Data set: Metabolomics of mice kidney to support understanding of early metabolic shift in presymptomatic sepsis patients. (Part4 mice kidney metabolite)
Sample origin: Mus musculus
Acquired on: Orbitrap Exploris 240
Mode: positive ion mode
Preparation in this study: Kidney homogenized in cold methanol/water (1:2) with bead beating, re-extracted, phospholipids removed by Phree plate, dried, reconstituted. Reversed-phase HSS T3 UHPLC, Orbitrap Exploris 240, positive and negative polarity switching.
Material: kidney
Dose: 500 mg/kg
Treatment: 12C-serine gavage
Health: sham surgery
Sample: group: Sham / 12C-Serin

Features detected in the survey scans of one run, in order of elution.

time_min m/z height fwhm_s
6.83 316.223 8.1e5 5
6.83 803.445 6.5e5 3
6.83 719.397 6.4e5 3
6.83 673.390 5.9e5 3
6.83 803.589 4.4e5 3
6.83 836.439 4.0e5 5
6.83 652.346 2.7e5 3
6.84 696.796 1.9e6 3
6.84 870.494 1.4e6 3
6.84 696.397 1.3e6 3
6.84 696.997 1.3e6 3
6.84 580.832 1.1e6 3
6.84 673.991 1.1e6 3
6.84 905.511 9.8e5 3
6.84 841.735 9.3e5 3
6.84 870.241 8.1e5 3
6.84 697.197 7.6e5 3
6.84 763.078 7.3e5 3
6.84 338.205 6.2e5 4
6.84 188.128 6.0e5 3
6.84 498.832 5.5e5 3
6.84 726.394 3.7e5 2
6.84 433.248 3.7e5 3
6.84 718.897 3.3e5 3
6.84 125.096 2.5e5 14
6.84 644.687 2.5e5 4
6.84 698.185 2.4e5 3
6.84 153.091 2.4e5 5
6.84 628.596 2.2e5 3
6.84 107.085 2.1e5 7
6.86 667.862 1.6e6 5
6.86 792.749 1.5e6 3
6.86 290.150 1.2e6 3
6.86 890.147 8.2e5 3
6.86 795.066 7.9e5 3
6.86 794.942 7.0e5 3
6.86 387.261 6.4e5 3
6.86 302.208 5.7e5 3
6.86 651.384 4.3e5 3
6.86 908.502 3.8e5 3
6.86 403.256 3.5e5 3
6.87 684.387 1.7e6 3
6.87 172.133 1.6e6 5
6.87 342.239 9.7e5 3
6.87 350.207 9.1e5 5
6.87 226.141 8.8e5 4
6.87 657.024 8.8e5 3
6.87 806.927 7.3e5 5
6.87 559.316 6.1e5 3
6.87 683.381 6.0e5 3
6.87 795.195 5.8e5 3
6.87 811.748 5.8e5 3
6.87 643.102 5.6e5 3
6.87 795.317 5.0e5 3
6.87 494.295 4.7e5 3
6.87 749.735 4.6e5 3
6.87 372.190 4.4e5 5
6.87 173.117 4.1e5 5
6.87 417.271 3.6e5 5
6.87 109.101 3.3e5 8
6.87 690.360 2.5e5 3
6.87 645.544 2.3e5 3
6.87 831.432 2.3e5 4
6.87 439.253 2.1e5 4
6.87 785.436 2.1e5 9
6.87 673.359 2.0e5 4
6.88 773.405 1.8e6 2
6.88 86.096 1.1e6 6
6.88 585.385 1.0e6 3
6.88 132.102 9.9e5 5
6.88 155.107 9.1e5 3
6.88 741.426 6.9e5 3
6.88 652.412 6.7e5 2
6.88 806.678 5.6e5 5
6.88 642.852 5.4e5 3
6.88 556.321 5.2e5 3
6.88 523.349 4.9e5 3
6.88 736.125 4.5e5 3
6.88 413.276 4.4e5 3
6.88 645.944 4.3e5 5
6.88 645.744 4.3e5 4
6.88 757.073 4.0e5 3
6.88 878.865 3.9e5 3
6.88 713.391 3.9e5 3
6.88 858.641 3.3e5 5
6.88 735.982 2.5e5 4
6.89 705.884 1.1e6 3
6.89 521.289 1.1e6 3
6.89 809.416 9.6e5 3
6.89 387.297 9.0e5 4
6.89 763.638 7.4e5 3
6.89 678.557 6.5e5 2
6.89 720.723 6.0e5 3
6.89 703.192 5.6e5 3
6.89 707.675 5.5e5 2
6.89 781.322 5.4e5 3
6.89 809.751 5.3e5 3
6.89 703.392 4.8e5 7
6.89 678.756 4.6e5 3
6.89 769.202 4.1e5 3
6.89 878.986 4.1e5 3
6.89 789.219 4.0e5 3
6.89 833.121 3.4e5 3
6.89 812.944 3.3e5 3
6.89 772.455 3.2e5 3
6.89 788.160 3.0e5 3
6.89 717.380 2.9e5 4
6.89 364.223 2.6e5 3
6.89 583.327 2.1e5 3
6.90 267.132 1.8e6 3
6.90 389.219 1.7e6 3
6.90 732.937 1.6e6 3
6.90 732.687 1.4e6 3
6.90 200.128 1.4e6 3
6.90 563.317 1.2e6 3
6.90 762.942 1.2e6 3
6.90 761.089 1.0e6 3
6.90 411.201 9.3e5 3
6.90 571.319 9.0e5 3
6.90 571.068 7.7e5 3
6.90 650.359 6.4e5 3
6.90 373.245 6.4e5 7
6.90 359.229 6.1e5 4
6.90 821.464 5.9e5 3
6.90 781.436 5.8e5 3
6.90 847.691 5.7e5 4
6.90 819.442 4.7e5 3
6.90 707.424 4.4e5 3
6.90 847.441 3.8e5 3
6.90 764.238 3.8e5 4
6.90 678.357 3.6e5 6
6.90 95.085 3.3e5 8
6.90 779.370 2.8e5 3
6.90 702.721 2.4e5 5
6.91 581.325 9.6e5 4
6.91 415.304 6.3e5 3
6.91 746.433 5.5e5 3
6.91 456.282 5.1e5 3
6.91 795.440 4.3e5 5
6.91 858.950 4.2e5 3
6.91 332.218 3.7e5 5
6.91 754.158 2.8e5 4
6.91 739.725 2.2e5 4
6.91 163.977 2.0e5 11
6.92 530.355 1.2e6 3
6.92 624.551 9.1e5 3
6.92 783.711 8.1e5 3
6.92 624.752 8.0e5 3
6.92 636.695 7.2e5 3
6.92 652.827 6.2e5 3
6.92 624.350 6.2e5 4
6.92 331.163 6.2e5 4
6.92 696.437 4.9e5 3
6.92 72.081 4.9e5 5
6.92 780.438 4.5e5 5
6.92 746.632 4.1e5 3
6.92 802.924 3.9e5 3
6.92 874.971 2.9e5 5
6.92 841.948 2.6e5 3
6.93 825.433 1.3e6 3
6.93 628.368 1.1e6 3
6.93 578.377 9.0e5 3
6.93 783.962 6.8e5 3
6.93 731.379 5.9e5 3
6.93 857.038 5.9e5 3
6.93 407.229 5.8e5 5
6.93 792.415 4.8e5 3
6.93 651.823 4.1e5 3
6.93 731.581 3.9e5 3
6.93 374.229 3.0e5 4
6.94 831.461 9.1e5 3
6.94 276.181 9.0e5 3
6.94 740.748 7.8e5 3
6.94 842.630 7.7e5 3
6.94 714.364 6.7e5 3
6.94 842.432 5.5e5 3
6.94 734.911 4.7e5 5
6.94 767.175 4.6e5 3
6.94 360.213 3.9e5 4
6.94 225.110 3.4e5 3
6.94 714.029 3.0e5 3
6.94 742.417 2.6e5 4
6.94 652.073 2.6e5 3
6.95 770.927 1.0e6 3
6.95 673.850 9.7e5 3
6.95 435.260 5.9e5 3
6.95 766.925 5.6e5 3
6.95 777.936 5.5e5 3
6.95 735.158 4.5e5 7
6.95 874.468 3.7e5 4
6.95 498.805 3.5e5 3
6.95 819.229 2.1e5 5
6.96 558.323 7.1e5 3
6.96 545.817 6.4e5 3
6.96 380.218 5.9e5 3
6.96 745.395 4.4e5 3
6.96 789.421 4.0e5 5
6.96 841.100 3.0e5 3
6.96 115.075 2.7e5 7
6.96 171.138 2.1e5 174
6.98 719.426 1.9e6 3
6.98 673.177 8.5e5 3
6.98 437.274 8.3e5 3
6.98 672.976 8.3e5 3
6.98 301.153 7.5e5 5
6.98 933.406 6.3e5 3
6.98 673.377 5.9e5 3
6.98 933.463 5.9e5 4
6.98 672.776 5.6e5 3
6.98 933.524 5.4e5 4
6.98 933.346 4.7e5 3
6.98 933.642 4.0e5 3
6.98 771.155 3.7e5 3
6.98 673.580 3.7e5 4
6.98 741.412 3.1e5 5
6.99 435.241 1.8e6 3
6.99 858.995 6.9e5 3
6.99 886.252 6.6e5 3
6.99 738.711 6.5e5 3
6.99 780.029 6.5e5 3
6.99 763.673 5.9e5 3
6.99 346.234 5.5e5 5
6.99 589.983 4.5e5 3
6.99 933.229 3.9e5 3
6.99 886.654 3.4e5 3
6.99 886.050 3.0e5 3
6.99 767.630 2.9e5 3
6.99 738.541 2.9e5 3
7.00 763.250 2.0e6 3
7.00 763.557 1.7e6 3
7.00 827.102 1.6e6 3
7.00 901.928 1.4e6 3
7.00 572.999 1.4e6 3
7.00 763.173 1.4e6 3
7.00 901.837 1.2e6 2
7.00 827.185 1.2e6 3
7.00 902.111 1.2e6 3
7.00 901.747 1.1e6 3
7.00 320.207 1.1e6 3
7.00 902.020 1.1e6 3
7.00 902.202 1.1e6 3
7.00 618.098 9.8e5 3
7.00 708.947 9.6e5 3
7.00 823.796 8.3e5 3
7.00 902.293 7.8e5 3
7.00 779.829 7.6e5 3
7.00 826.603 6.9e5 3
7.00 709.017 6.7e5 3
7.00 708.875 6.7e5 5
7.00 709.089 4.9e5 3
7.00 886.453 4.8e5 5
7.00 700.376 4.6e5 4
7.00 775.100 4.1e5 3
7.00 734.414 4.1e5 3
7.00 901.656 3.6e5 4
7.00 650.359 3.5e5 3
7.00 765.094 3.3e5 3
7.00 825.453 3.2e5 3
7.00 686.370 3.1e5 3
7.00 708.736 3.0e5 3
7.01 763.480 1.9e6 3
7.01 366.237 1.9e6 3
7.01 763.401 1.8e6 3
7.01 760.824 1.4e6 3
7.01 826.686 1.4e6 3
7.01 760.623 1.4e6 3
7.01 618.349 1.3e6 3
7.01 763.633 9.9e5 3
7.01 423.275 7.5e5 3
7.01 827.269 7.4e5 3
7.01 213.160 6.5e5 3
7.01 761.224 4.8e5 3
7.01 951.029 4.6e5 3
7.01 763.786 4.0e5 3
7.01 819.830 3.6e5 8
7.01 845.133 3.1e5 3
7.01 891.484 2.9e5 3
7.01 831.681 2.1e5 3
7.01 789.431 2.0e5 3
7.02 783.685 1.8e6 3
7.02 627.350 1.6e6 3
7.02 627.150 1.5e6 4
7.02 585.373 1.5e6 3
7.02 783.435 1.4e6 4
7.02 761.023 1.2e6 3
7.02 626.949 1.0e6 4
7.02 772.383 9.4e5 3
7.02 113.060 8.7e5 3
7.02 627.551 8.4e5 3
7.02 227.212 7.5e5 2
7.02 788.915 5.6e5 3
7.02 789.082 5.5e5 2
7.02 317.125 5.4e5 4
7.02 627.752 5.2e5 3
7.02 753.656 4.5e5 2
7.02 522.793 3.6e5 3
7.02 753.907 3.6e5 5
7.02 761.901 3.5e5 3
7.02 819.425 3.3e5 6
7.02 802.019 2.9e5 3
7.02 683.359 2.4e5 5
7.03 625.896 1.1e6 3
7.03 364.223 6.9e5 3
7.03 736.866 5.0e5 3
7.03 833.840 2.9e5 5
7.03 799.841 2.5e5 3
7.04 787.189 1.8e6 3
7.04 787.441 1.4e6 4
7.04 629.953 1.3e6 3
7.04 630.153 1.2e6 3
7.04 376.225 1.1e6 5
7.04 662.823 9.7e5 3
7.04 299.140 8.9e5 3
7.04 786.939 8.8e5 3
7.04 445.288 8.2e5 3
7.04 629.752 7.8e5 3
7.04 724.425 5.0e5 3
7.04 808.478 4.6e5 3
7.04 525.295 4.4e5 3
7.04 398.208 4.2e5 3
7.04 441.308 3.3e5 3
7.04 386.205 3.3e5 5
7.05 203.121 1.6e6 3
7.05 967.517 1.2e6 3
7.05 967.267 1.0e6 3
7.05 630.354 9.7e5 4
7.05 774.414 8.9e5 3
7.05 111.117 6.1e5 3
7.05 967.018 5.4e5 3
7.05 630.554 3.4e5 3
7.05 790.783 3.4e5 4
7.05 822.261 2.6e5 3
7.05 141.091 2.4e5 8
7.05 183.102 2.3e5 11
7.05 158.117 2.0e5 3
7.06 741.413 1.3e6 3
7.06 741.161 9.1e5 3
7.06 467.302 7.2e5 3
7.06 847.456 3.0e5 3
7.06 378.239 2.9e5 3
7.07 820.056 1.8e6 3
7.07 683.549 1.6e6 3
7.07 819.255 1.5e6 3
7.07 682.881 1.1e6 3
7.07 697.034 8.0e5 3
7.07 325.222 5.6e5 3
7.07 730.389 4.3e5 3
7.07 723.569 4.3e5 4
7.07 707.384 2.8e5 3
7.07 377.229 2.5e5 3
7.07 830.443 2.4e5 5
7.09 864.877 1.7e6 3
7.09 506.830 1.4e6 3
7.09 489.315 6.8e5 3
7.09 846.468 6.7e5 4
7.09 705.057 6.4e5 5
7.09 856.119 6.2e5 3
7.09 723.401 6.2e5 3
7.09 705.307 5.7e5 3
7.09 618.200 5.5e5 3
7.09 879.973 4.7e5 4
7.09 771.063 4.4e5 6
7.09 782.778 3.8e5 3
7.09 939.630 3.5e5 3
7.09 805.563 3.5e5 5
7.10 812.941 2.0e6 3
7.10 846.067 2.0e6 3
7.10 769.335 1.9e6 3
7.10 845.866 1.7e6 3
7.10 769.244 1.6e6 3
7.10 769.060 1.6e6 3
7.10 846.168 1.5e6 3
7.10 768.970 1.3e6 3
7.10 86.096 1.1e6 5
7.10 939.852 1.0e6 3
7.10 769.426 9.5e5 4
7.10 705.142 8.6e5 3
7.10 705.222 8.3e5 4
7.10 449.276 8.2e5 3
7.10 838.422 8.1e5 3
7.10 846.368 7.4e5 5
7.10 756.422 6.8e5 3
7.10 939.740 6.7e5 3
7.10 769.517 6.3e5 6
7.10 616.388 6.3e5 2
7.10 834.769 6.2e5 3
7.10 804.347 5.9e5 3
7.10 905.264 4.7e5 5
7.10 770.967 4.2e5 6
7.10 762.409 4.0e5 7
7.10 782.105 3.5e5 3
7.11 824.711 1.7e6 3
7.11 845.767 1.4e6 3
7.11 804.571 1.0e6 3
7.11 834.434 9.8e5 3
7.11 804.795 8.4e5 2
7.11 719.925 8.1e5 3
7.11 820.213 7.5e5 5
7.11 774.058 6.7e5 3
7.11 88.021 6.1e5 3
